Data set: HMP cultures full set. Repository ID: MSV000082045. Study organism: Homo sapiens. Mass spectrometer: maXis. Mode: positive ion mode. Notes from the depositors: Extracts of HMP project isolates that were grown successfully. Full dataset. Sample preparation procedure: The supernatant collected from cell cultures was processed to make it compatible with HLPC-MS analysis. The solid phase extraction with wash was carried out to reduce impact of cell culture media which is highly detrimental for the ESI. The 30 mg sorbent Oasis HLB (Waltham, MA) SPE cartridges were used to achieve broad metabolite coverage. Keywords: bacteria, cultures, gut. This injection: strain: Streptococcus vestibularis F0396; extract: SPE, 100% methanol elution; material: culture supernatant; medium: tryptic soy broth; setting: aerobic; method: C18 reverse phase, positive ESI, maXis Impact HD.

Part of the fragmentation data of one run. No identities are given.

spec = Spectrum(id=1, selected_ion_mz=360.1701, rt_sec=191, mz_array=[103.0296,155.0629,156.0707,168.0720,181.0777,182.0827,254.1442,258.1396,270.1396,271.1409,282.1401,296.1558,300.1505,301.1540,314.1649,324.1506,342.1562,360.1703], intensity_array=[3372,1646,2268,3027,1102,1517,1062,2412,6079,1198,4041,1973,7466,1214,1438,1398,1470,10000])

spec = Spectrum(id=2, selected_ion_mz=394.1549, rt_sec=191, mz_array=[86.0862,103.0265,116.0610,155.0659,156.0738,168.0700,180.0721,184.0663,197.0724,198.0845,258.1245,292.1184,304.1238,316.1237,317.1240,334.1304,358.1311,394.1529], intensity_array=[1769,2898,2820,2256,1666,3257,1333,1692,1205,1359,2333,1820,9077,4487,1871,5615,1974,10000])

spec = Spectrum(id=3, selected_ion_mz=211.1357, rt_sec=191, mz_array=[86.0826,98.0499,114.0826,125.9776,151.0610,153.0606,154.0658,155.1456,172.1707,183.1358,184.0447,184.1615,185.0600,188.0298,193.9166,207.9928,211.1344], intensity_array=[1527,516,581,323,344,409,1548,473,538,1075,237,710,301,516,387,409,10000])

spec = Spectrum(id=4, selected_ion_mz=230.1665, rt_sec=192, mz_array=[86.0858,99.0700,132.0930,133.0984,181.0921,184.1613,230.1671], intensity_array=[5479,1918,10000,560,832,897,591])

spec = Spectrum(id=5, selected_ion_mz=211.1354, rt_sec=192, mz_array=[86.0852,91.0422,98.0511,138.1221,165.1198,180.0695,183.1410,184.1560,186.9434,208.0158,211.1366], intensity_array=[1841,420,840,377,333,449,623,493,420,217,10000])

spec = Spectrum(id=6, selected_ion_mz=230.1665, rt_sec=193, mz_array=[86.0870,99.0712,132.0924,133.0982,137.0826,181.0874,184.1638,188.0453,208.0836], intensity_array=[3784,1350,10000,1123,401,1030,1671,414,909])

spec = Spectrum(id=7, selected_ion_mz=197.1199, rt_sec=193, mz_array=[83.0742,98.0533,114.9614,122.0215,123.0823,130.0721,131.9426,137.0480,141.1264,154.0607,155.0618,160.0555,169.1273,181.1528,192.9779,197.1185], intensity_array=[397,1776,748,654,491,537,467,280,608,421,421,631,934,584,257,10000])

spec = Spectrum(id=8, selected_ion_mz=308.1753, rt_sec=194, mz_array=[91.0436,111.0691,118.0713,119.0395,123.0362,127.1046,132.0958,136.0663,137.0697,147.0364,165.0437,182.0716,183.0756,230.0974], intensity_array=[611,420,432,1069,2544,814,407,8066,1692,674,3091,10000,1158,458])

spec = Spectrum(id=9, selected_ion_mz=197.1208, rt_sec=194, mz_array=[83.0394,100.0648,122.0509,134.9675,154.0643,169.1283,197.1190], intensity_array=[677,894,488,325,1165,1409,10000])

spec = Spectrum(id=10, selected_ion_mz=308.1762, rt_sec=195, mz_array=[86.0860,119.0319,120.0743,123.0344,127.1024,136.0661,137.0682,165.0452,166.0510,182.0731,242.1254,262.1724], intensity_array=[862,625,410,991,851,8384,1164,3223,743,10000,442,765])

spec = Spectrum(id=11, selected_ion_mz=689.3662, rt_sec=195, mz_array=[86.0862,120.0011,136.0675,206.0730,217.1286,224.0826,229.1474,251.0917,319.1572,326.1962,327.2013,336.1844,341.1522,344.1743,364.1745,447.1768,574.2757,687.3455], intensity_array=[836,600,742,1274,721,1429,2954,3364,587,10000,2145,2812,519,836,2474,674,533,971])

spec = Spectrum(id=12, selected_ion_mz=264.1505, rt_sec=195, mz_array=[99.0686,120.0714,121.0762,131.0437,166.0776,167.0808], intensity_array=[470,10000,1316,457,7642,1263])

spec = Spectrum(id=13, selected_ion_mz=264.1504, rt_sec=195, mz_array=[99.0713,120.0715,121.0758,166.0772,167.0800], intensity_array=[1053,8564,668,10000,768])

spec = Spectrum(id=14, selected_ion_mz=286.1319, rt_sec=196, mz_array=[86.0872,99.0492,110.0629,116.0585,123.1063,131.0477,131.0773,140.0467,167.0527,188.0564,189.0589,200.1390,209.0117,238.0228,238.0714,243.0240,265.1050,286.1337], intensity_array=[1256,1458,1256,1156,1407,1256,1356,1156,1005,1356,1558,1156,1306,1256,1458,1105,1508,10000])

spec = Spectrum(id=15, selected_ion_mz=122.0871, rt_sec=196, mz_array=[79.0342,79.0550,105.0606,106.0674,122.0868], intensity_array=[1362,518,10000,672,1862])

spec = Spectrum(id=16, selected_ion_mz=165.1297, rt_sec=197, mz_array=[82.0543,84.0710,84.9508,96.0701,97.0918,102.9598,108.0313,110.8891,111.1075,120.0722,126.0379,133.0235,138.0143,138.1202,139.1213,140.0583,141.0634,165.1311], intensity_array=[3279,903,2207,4148,1037,903,1037,836,4448,4883,1271,1037,936,10000,1672,836,2507,1237])

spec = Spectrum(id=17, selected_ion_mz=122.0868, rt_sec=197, mz_array=[77.0286,104.0457,105.0601,105.1040,106.0658,122.0879], intensity_array=[464,781,10000,1055,739,1034])

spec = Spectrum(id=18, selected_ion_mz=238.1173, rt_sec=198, mz_array=[81.0246,127.0238,129.0596,138.0295,149.0347,152.0405,164.0490,168.0873,176.0990,178.0513,179.0678,191.0639,192.0034,204.0748,206.0740,208.0753,220.1072,238.1199], intensity_array=[437,437,382,368,327,437,600,314,859,450,491,409,464,491,655,764,1473,10000])

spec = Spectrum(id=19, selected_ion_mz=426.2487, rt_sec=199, mz_array=[215.1301,216.1339,309.1725,310.1977,424.2234], intensity_array=[10000,1019,1870,457,457])

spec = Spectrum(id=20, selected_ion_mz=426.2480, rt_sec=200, mz_array=[86.0865,164.0441,179.1079,184.1225,194.1106,215.1304,230.0592,233.1201,268.0977,284.1526,297.1787,309.1711,320.0837,343.1351,352.1912,353.7162,374.1894,424.1822], intensity_array=[1448,1086,1020,1578,1283,10000,1349,1118,1053,1118,1875,3223,1118,1053,1283,1184,1349,2632])

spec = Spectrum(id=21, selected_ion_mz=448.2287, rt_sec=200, mz_array=[76.0290,84.0348,110.0662,148.0472,195.1045,197.0008,197.1583,215.1395,219.1101,230.0166,231.1193,235.1297,246.0407,289.1020,295.1410,349.1586,445.7013,448.2318], intensity_array=[1300,1011,1083,1300,1191,1011,1083,1335,1841,1155,1083,2166,1083,1119,1083,2094,1083,10000])

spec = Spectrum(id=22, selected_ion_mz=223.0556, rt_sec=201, mz_array=[137.0277,149.0186,166.9563,171.0073,179.1091,180.9696,190.9914,196.9672,198.9415,201.9933,207.0217,209.0020,220.1607,223.0541], intensity_array=[2264,881,881,1257,1761,1132,818,2390,1069,1069,2013,5850,1824,10000])

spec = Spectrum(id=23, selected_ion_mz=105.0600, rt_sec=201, mz_array=[79.0417,103.0445,105.0611], intensity_array=[1068,1239,10000])

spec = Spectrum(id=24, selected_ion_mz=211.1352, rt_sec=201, mz_array=[84.9482,86.0872,87.0926,98.0526,114.0827,115.9496,127.9633,129.9206,140.0691,154.0554,155.0663,155.1481,169.0882,181.8886,183.1380,184.1447,195.1145,211.1348], intensity_array=[624,688,882,839,452,817,430,495,538,344,710,1032,387,839,1032,344,473,10000])

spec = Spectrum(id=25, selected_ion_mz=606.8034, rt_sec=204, mz_array=[86.0873,136.0669,154.1146,155.0736,182.1123,194.1099,213.0774,217.1243,230.1058,244.1188,253.1824,281.1757,337.2033,344.1751,345.1743,365.2066,583.3098,604.2759], intensity_array=[1750,10000,2527,1722,3110,1666,1750,4333,9692,1666,1888,1583,2971,3250,1500,5195,1750,2971])

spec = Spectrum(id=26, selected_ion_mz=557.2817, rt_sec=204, mz_array=[116.0723,126.0444,201.1133,207.0648,229.1426,254.1251,263.1296,267.1560,295.1559,296.1560,327.1685,360.1787,361.1814,392.2059,434.1899,499.7159,555.7344,557.2734], intensity_array=[543,543,429,454,581,480,2084,493,6362,568,493,10000,985,417,454,493,732,543])

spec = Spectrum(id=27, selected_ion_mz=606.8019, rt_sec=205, mz_array=[101.0602,116.0600,136.0641,137.0710,156.0638,183.1009,183.1330,215.1312,217.1219,229.1484,230.1052,253.1809,279.1160,344.1700,367.1539,420.6930,480.2359,563.5347], intensity_array=[1841,3389,2343,2218,1925,2260,2678,2551,5063,3054,10000,1758,1925,2092,2260,2092,1967,1758])

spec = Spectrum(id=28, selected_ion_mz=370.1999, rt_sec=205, mz_array=[121.0115,128.0635,132.0470,148.0692,178.0341,178.0538,183.1427,200.0837,206.0491,218.1235,229.1449,242.1323,273.1258,294.1175,301.1190,302.1263,303.1306,326.1190], intensity_array=[877,829,1066,782,853,3911,2299,972,4644,829,3672,853,8955,829,10000,2062,806,829])

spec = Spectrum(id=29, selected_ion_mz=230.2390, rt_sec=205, mz_array=[86.0879,91.0464,138.0900,144.0428,181.0880,210.0513,215.0011,225.0321,230.2401], intensity_array=[588,270,588,564,2869,760,760,858,10000])

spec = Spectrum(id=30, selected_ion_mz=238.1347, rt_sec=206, mz_array=[108.0731,119.0765,121.0909,125.0610,136.1035,137.0909,141.9491,148.0684,153.0419,160.0644,161.0866,164.0579,166.0543,178.1151,179.1194,214.9691,225.1027,238.1337], intensity_array=[336,1389,519,305,1755,962,458,1099,443,367,351,412,412,7236,595,305,657,10000])

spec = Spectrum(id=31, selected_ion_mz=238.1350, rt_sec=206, mz_array=[85.0541,121.0305,136.1034,137.0895,148.0640,172.9456,178.1134,179.1175,206.0646,211.1328,223.1650,225.0990,238.1355], intensity_array=[345,345,559,600,1118,742,6929,803,305,285,295,295,10000])

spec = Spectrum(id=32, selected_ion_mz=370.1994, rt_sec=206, mz_array=[79.0449,86.0864,102.0487,112.0894,154.1180,160.0406,163.0471,178.0526,179.0591,206.0495,229.1470,255.1164,262.7681,273.1271,274.1323,301.1185,302.1252,350.0215], intensity_array=[895,2737,1158,816,921,1316,842,3079,1553,2791,10000,816,789,6265,2395,5972,1053,816])

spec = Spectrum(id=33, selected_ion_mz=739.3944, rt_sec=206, mz_array=[86.0887,178.0526,183.1440,188.0356,206.0424,229.1453,230.1495,236.1363,245.1066,273.1213,274.1260,301.1209,336.1823,398.1710,399.1927,439.2807,511.2525,583.3051], intensity_array=[2234,2510,3884,2028,2234,10000,3264,1787,2886,4226,2440,1993,3848,4365,1890,2302,3438,1993])

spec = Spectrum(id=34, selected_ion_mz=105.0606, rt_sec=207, mz_array=[79.0405,103.0475,105.0605], intensity_array=[822,1119,10000])

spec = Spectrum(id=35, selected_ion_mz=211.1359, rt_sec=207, mz_array=[98.0504,124.0677,138.1191,147.9831,151.0505,154.0669,154.0861,155.1440,157.0032,166.1128,183.1441,186.9805,211.1340], intensity_array=[681,506,778,428,350,428,623,409,467,311,584,409,10000])

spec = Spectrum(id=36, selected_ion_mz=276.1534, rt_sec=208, mz_array=[85.0933,88.0654,104.0417,113.0006,120.0570,127.1001,136.0677,142.0196,150.0495,151.0509,152.0443,166.0807,167.0504,181.9910,182.1416,215.0855,258.2042,274.2653], intensity_array=[739,775,2183,775,1831,1691,739,916,10000,634,810,810,1302,775,1127,1197,775,6304])

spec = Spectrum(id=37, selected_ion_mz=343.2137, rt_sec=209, mz_array=[83.0755,86.0854,118.0761,119.0793,142.0974,157.1354,176.0681,178.1272,182.1447,184.1250,198.1411,214.0129,235.1382,240.2190,243.1262,323.0672,326.9949,339.0856], intensity_array=[870,7920,8604,1180,963,1087,931,901,901,1149,10000,839,1149,901,1087,963,1149,1056])

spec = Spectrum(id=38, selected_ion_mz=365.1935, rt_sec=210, mz_array=[120.0658,127.0988,128.0487,152.9553,154.9320,186.0826,202.9914,252.1423,266.1276,266.1826,273.0765,282.1744,287.1803,309.0905,309.1205,343.0307,345.1570,365.1974], intensity_array=[1161,1473,1473,1027,1027,1652,1027,1116,1830,1428,1071,1339,1205,1473,1116,1027,1384,10000])

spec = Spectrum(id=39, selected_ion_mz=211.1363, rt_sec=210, mz_array=[86.0849,98.0445,99.0498,127.0719,128.0784,134.9715,138.1193,143.9903,147.0452,149.9340,153.0570,155.0735,183.1315,197.0135,204.9843,211.1358], intensity_array=[1510,868,415,453,623,547,472,585,566,302,755,1000,396,604,378,10000])

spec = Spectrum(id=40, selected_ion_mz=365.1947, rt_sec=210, mz_array=[120.0687,132.9732,150.0930,151.0777,177.0216,192.8794,197.1408,203.0494,206.0320,211.1356,262.1956,266.1307,271.0840,274.9936,293.2016,303.1167,320.2251,365.1942], intensity_array=[1504,940,827,865,1316,902,1616,902,1241,1053,1918,1428,1090,1015,940,977,1090,10000])

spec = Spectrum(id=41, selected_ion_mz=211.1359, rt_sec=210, mz_array=[86.0852,98.0476,114.0832,125.0673,131.0786,138.1109,148.9981,153.0542,154.0398,154.0613,155.1506,156.1510,169.0915,172.9522,183.1365,200.9757,209.0916,211.1341], intensity_array=[1381,1598,799,775,581,533,775,484,533,992,823,629,581,533,1381,775,920,10000])

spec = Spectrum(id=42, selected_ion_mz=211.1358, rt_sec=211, mz_array=[81.0464,83.0754,86.0868,98.0514,101.0187,109.0894,114.0779,130.9870,138.1209,141.0403,143.9848,154.0667,155.0136,183.1335,192.1374,196.1119,206.0487,211.1355], intensity_array=[404,460,3364,864,570,460,551,588,680,515,404,938,441,460,607,368,294,10000])

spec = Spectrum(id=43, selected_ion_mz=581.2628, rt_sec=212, mz_array=[86.0915,120.0699,124.0599,166.0716,244.1907,255.0573,290.1031,300.0843,353.0704,394.0772,401.1781,493.2174,531.7349,532.2286,532.7339,572.7535,573.2572,581.2592], intensity_array=[582,1204,460,460,582,501,555,474,501,555,541,704,1786,2355,1272,1083,690,10000])

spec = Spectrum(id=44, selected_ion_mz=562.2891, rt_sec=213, mz_array=[84.0725,162.0907,170.1100,175.9554,203.0920,217.1261,227.0926,292.1524,294.1277,295.1569,296.1617,344.1786,354.9085,392.2090,462.2532,486.2538,507.2710,559.2656], intensity_array=[3875,3694,3694,3242,2974,10000,5405,4233,3242,5225,3694,8198,3694,3154,3064,6035,3784,3694])

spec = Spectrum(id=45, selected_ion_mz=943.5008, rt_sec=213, mz_array=[85.0179,129.0450,141.0097,147.0556,159.0204,177.1540,203.1705,217.1867,323.0859,423.3506,424.3531,441.3614,442.3636,599.3774,600.3832,617.3892,635.4012,797.4494], intensity_array=[908,1049,1743,1406,917,630,1046,884,670,6592,2294,10000,3342,2002,908,904,684,731])

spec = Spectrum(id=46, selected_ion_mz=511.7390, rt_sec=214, mz_array=[98.9661,121.0889,124.9845,147.0595,161.1233,170.9877,191.1371,191.1786,245.1030,255.0219,273.0077,279.0263,280.0516,292.1599,425.1740,500.2330,500.7293,511.7321], intensity_array=[1097,1532,994,973,1014,1242,1035,911,1511,891,911,2380,2422,1056,1160,10000,6416,891])

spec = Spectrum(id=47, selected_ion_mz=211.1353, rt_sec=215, mz_array=[86.0859,90.8938,98.0482,114.0782,115.8714,126.0548,127.0857,131.9193,138.1197,141.0943,145.9678,147.9363,149.0518,154.0644,170.9854,195.1653,195.9843,211.1355], intensity_array=[1932,477,545,886,432,386,818,568,795,637,500,386,773,1750,454,386,523,10000])

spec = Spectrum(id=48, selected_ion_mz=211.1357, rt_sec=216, mz_array=[82.9329,86.0864,98.0478,128.0472,130.0589,138.1184,150.9877,154.0713,154.9631,156.0746,166.1187,169.9733,173.0602,183.1423,184.1436,197.0221,203.0200,211.1365], intensity_array=[218,1019,653,218,332,218,344,332,355,252,412,218,275,389,229,321,286,10000])

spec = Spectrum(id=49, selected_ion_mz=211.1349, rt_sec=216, mz_array=[84.9478,86.0879,97.0533,98.0482,137.0575,138.1196,149.9986,150.9872,151.0663,153.0547,154.0671,155.0694,163.0928,168.9383,183.1390,201.0708,209.1262,211.1360], intensity_array=[504,2014,364,1147,280,336,461,392,475,266,839,322,461,336,587,518,420,10000])

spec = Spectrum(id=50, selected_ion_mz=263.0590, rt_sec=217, mz_array=[85.0559,87.0908,107.0734,133.0666,135.0019,137.0809,149.0519,156.0746,174.1169,191.0862,206.0628,213.0393,219.0089,222.0548,239.0155,241.1113,245.0972,263.0596], intensity_array=[825,1023,792,693,957,594,759,825,693,957,726,957,759,726,792,759,627,10000])

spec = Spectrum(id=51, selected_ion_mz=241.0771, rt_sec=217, mz_array=[152.0546,153.0593,154.0616,169.0626,209.0506,210.0549], intensity_array=[1558,1199,461,564,10000,1814])

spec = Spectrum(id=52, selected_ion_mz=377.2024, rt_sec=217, mz_array=[81.0613,95.0800,120.0690,138.0834,154.1105,156.9789,163.0180,166.0745,202.0559,217.1201,229.1457,244.1590,285.1062,337.9880,339.0558,355.0187,375.1758,377.2061], intensity_array=[1003,1219,1685,896,860,860,789,860,932,1255,860,1111,932,1255,1039,968,1362,10000])

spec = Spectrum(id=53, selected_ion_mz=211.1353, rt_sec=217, mz_array=[86.0517,86.0818,88.9440,98.0508,98.9780,109.0638,110.0609,114.0800,114.9571,123.1078,138.1202,153.0560,154.0650,156.0541,156.1502,183.1390,188.9694,211.1354], intensity_array=[710,687,754,975,576,576,554,842,621,576,1353,621,842,732,665,931,621,10000])

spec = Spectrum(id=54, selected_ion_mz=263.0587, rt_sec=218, mz_array=[137.0687,138.0707,179.0656,198.9593,208.9793,221.0712,229.1335,232.9744,233.0788,234.1219,239.0452,240.9821,241.0561,241.1233,242.0998,250.1144,261.1137,263.0583], intensity_array=[1095,1523,1095,1428,1047,1476,1190,1047,857,1047,1523,1619,857,1000,952,2428,1190,10000])

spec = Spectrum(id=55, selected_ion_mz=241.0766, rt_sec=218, mz_array=[77.0306,105.9522,107.0790,116.0494,131.9618,152.0524,153.0609,154.0668,181.0564,195.0089,203.1110,209.0532,210.0548,229.1681], intensity_array=[625,750,1075,550,650,2075,1500,525,875,500,950,10000,2025,600])

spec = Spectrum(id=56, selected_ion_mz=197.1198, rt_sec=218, mz_array=[98.0581,111.1062,123.1029,151.0255,153.0364,154.0670,155.0864,160.9813,163.1007,167.0673,169.1231,180.0960,197.1196], intensity_array=[352,435,503,318,352,352,385,268,235,402,1022,385,10000])

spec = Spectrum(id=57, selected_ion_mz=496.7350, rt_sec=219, mz_array=[99.9808,110.9646,123.1112,129.0478,207.0513,245.1098,249.0184,285.1309,305.0154,313.2471,450.8002,452.0803,476.2308,476.4794,476.7239,485.2242,485.7329,487.2064], intensity_array=[876,1060,968,945,968,1106,1913,829,1129,1221,876,784,1589,760,1221,10000,7026,853])

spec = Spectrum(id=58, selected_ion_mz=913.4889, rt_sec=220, mz_array=[141.0102,147.0550,159.0212,163.1454,177.1495,203.1723,217.1827,221.1800,243.0820,247.1965,279.1026,423.3501,424.3544,441.3597,442.3649,599.3765,600.3829,617.3870], intensity_array=[2292,2195,1169,919,790,934,1382,1086,1124,1351,843,6265,3030,10000,4373,3242,1329,1177])

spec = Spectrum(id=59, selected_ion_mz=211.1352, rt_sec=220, mz_array=[74.9123,86.0871,95.0734,107.0673,109.0927,114.0828,125.0634,125.0852,138.1195,151.1378,153.0767,154.0644,155.1462,167.1340,188.0656,189.8072,195.1269,211.1348], intensity_array=[269,1108,244,196,897,424,334,334,554,913,236,562,326,489,261,220,823,10000])

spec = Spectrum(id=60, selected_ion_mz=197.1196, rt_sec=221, mz_array=[76.9183,98.0558,99.0524,100.0664,110.0886,120.0795,137.0675,140.0514,141.1332,152.1002,153.0495,153.0623,154.0676,159.9789,169.1152,173.0689,178.0992,197.1204], intensity_array=[565,1260,437,565,463,745,1054,771,1337,463,874,823,1388,797,643,823,668,10000])

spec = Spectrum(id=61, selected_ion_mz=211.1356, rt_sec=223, mz_array=[86.0879,97.0653,98.0504,112.0214,114.0732,125.0990,127.0286,138.1212,141.1180,148.9998,153.0511,155.1021,156.1468,166.1090,167.1327,173.0053,183.1418,211.1349], intensity_array=[689,472,1948,591,532,571,453,492,512,492,630,591,492,532,728,453,1063,10000])

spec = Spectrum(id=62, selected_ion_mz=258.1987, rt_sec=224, mz_array=[86.0867,87.0807,127.1015,132.0936,133.0940,136.0832,143.0727,181.9829,193.0705,203.0451,205.1660,211.1334,212.1935,213.1939,223.0011,233.9874,240.1882], intensity_array=[3711,524,2883,10000,1398,742,611,633,633,524,611,415,1813,415,764,458,502])

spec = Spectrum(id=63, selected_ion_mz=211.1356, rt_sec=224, mz_array=[76.9168,86.0854,98.0462,110.0944,114.0808,125.9753,137.0659,149.0063,153.1179,154.0663,156.1423,164.0711,169.0959,183.1349,185.1579,187.0956,195.1004,211.1348], intensity_array=[391,2020,492,679,917,475,356,306,356,662,543,492,458,1307,323,679,323,10000])

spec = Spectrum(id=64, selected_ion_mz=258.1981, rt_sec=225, mz_array=[86.0858,127.1010,132.0932,212.1921], intensity_array=[9370,1796,10000,714])

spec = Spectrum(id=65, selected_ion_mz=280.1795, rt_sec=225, mz_array=[86.0831,136.0687,146.0049,154.8781,180.0832,190.9704,196.9482,215.0639,219.0550,219.1022,221.1508,225.9987,236.2393,239.1701,251.1102,265.0126,276.0645,280.1777], intensity_array=[1194,1416,663,708,575,1017,1017,1062,1017,1062,1283,1017,1017,663,1239,1062,487,10000])

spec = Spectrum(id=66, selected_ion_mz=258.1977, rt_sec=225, mz_array=[86.0864,109.0902,127.1021,132.0923,133.0957,212.1880,258.1997], intensity_array=[8047,544,1639,10000,745,460,641])

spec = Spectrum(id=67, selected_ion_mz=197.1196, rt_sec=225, mz_array=[85.0916,86.0883,100.0676,113.9538,148.0641,153.0571,153.0701,154.0638,169.1253,178.9905,197.1222], intensity_array=[667,920,825,857,571,571,667,1238,1016,825,10000])

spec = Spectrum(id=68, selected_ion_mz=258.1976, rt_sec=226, mz_array=[86.0858,87.0849,127.1032,132.0931], intensity_array=[7407,472,1588,10000])

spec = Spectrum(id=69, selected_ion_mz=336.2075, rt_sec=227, mz_array=[81.0524,91.0433,119.0383,123.0371,134.0194,136.0662,136.9180,137.0715,155.1321,165.0435,166.0518,182.0722,183.0744,234.1303,250.1881,256.1050,263.1409,300.1826], intensity_array=[1035,891,1494,3188,833,3391,747,1379,776,1006,1265,10000,1006,804,1035,833,1092,862])

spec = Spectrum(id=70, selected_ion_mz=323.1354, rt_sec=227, mz_array=[152.9855,158.9245,163.1039,164.0739,199.0047,205.0303,219.0718,229.0609,230.0195,234.0662,240.0189,244.2580,251.1222,259.0424,280.1804,290.0700,301.0592,323.1353], intensity_array=[860,753,1147,1075,1219,968,789,860,860,717,896,1003,1470,1290,789,1433,789,10000])

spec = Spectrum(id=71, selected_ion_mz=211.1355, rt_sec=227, mz_array=[86.0879,98.0519,114.0783,116.9735,121.0964,127.0346,138.1183,139.1267,148.9898,149.1237,152.0414,180.0701,183.1297,193.1184,193.1876,211.1365], intensity_array=[1890,321,630,231,334,321,321,475,167,219,321,373,591,321,244,10000])

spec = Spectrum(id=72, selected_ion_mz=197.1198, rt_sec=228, mz_array=[97.0195,98.0429,99.0535,100.0646,115.0619,123.0510,124.1040,132.0744,141.1270,154.0661,162.9228,163.9789,169.1240,170.1288,173.0694,174.0737,174.9657,197.1211], intensity_array=[309,199,265,265,144,419,199,397,585,1071,188,199,1170,497,320,221,276,10000])

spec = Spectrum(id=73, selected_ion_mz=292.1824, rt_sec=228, mz_array=[80.9393,86.0873,98.0491,120.0697,121.0728,121.9646,127.1032,128.0511,132.0430,140.0846,166.0781,167.0797,169.0835,183.1390,223.0442,249.2301,271.1089,289.0957], intensity_array=[606,581,530,10000,530,555,1136,581,1111,657,9316,1364,732,606,985,707,657,606])

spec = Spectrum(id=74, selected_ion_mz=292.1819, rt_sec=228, mz_array=[120.0720,121.0775,127.1035,149.0525,166.0780,167.0796], intensity_array=[8359,774,1147,525,10000,590])
